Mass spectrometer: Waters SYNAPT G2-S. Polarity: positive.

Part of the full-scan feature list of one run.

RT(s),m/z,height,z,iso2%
563,149.024,1.9e3,-,-
563,346.127,1.3e3,1,-
563,408.173,1.2e3,-,-
563,695.617,1.1e3,-,-
564,665.571,3.6e3,1,15
564,226.104,3.1e3,-,-
564,764.627,2.5e3,-,-
564,182.078,2.4e3,-,-
564,310.127,2.4e3,1,-
564,432.172,2.0e3,1,-
564,154.084,1.8e3,-,-
564,312.150,1.7e3,-,-
564,691.586,1.5e3,1,-
564,118.084,1.2e3,-,-
564,164.089,1.2e3,-,-
564,337.136,1.1e3,-,-
564,226.176,1.0e3,-,-
564,278.098,9.6e2,-,-
564,651.556,9.5e2,-,-
564,240.228,9.5e2,-,-
564,415.146,9.1e2,-,-
564,414.161,8.5e2,-,-
564,180.100,7.7e2,-,-
564,136.060,7.7e2,-,-
564,319.127,7.0e2,-,-
564,253.115,6.7e2,-,-
565,403.093,1.3e3,-,-
565,417.102,7.1e2,-,-
565,447.130,6.9e2,-,-
565,501.190,6.7e2,-,-
566,401.127,7.3e2,-,-
571,687.197,7.4e2,-,-
576,688.188,7.3e2,-,-
593,182.187,7.5e2,-,-
607,423.192,1.0e3,-,-
609,761.209,1.9e3,-,-
610,401.126,6.6e2,-,-
611,360.082,7.0e2,-,-
621,739.614,8.6e2,-,-
621,352.210,6.6e2,-,-
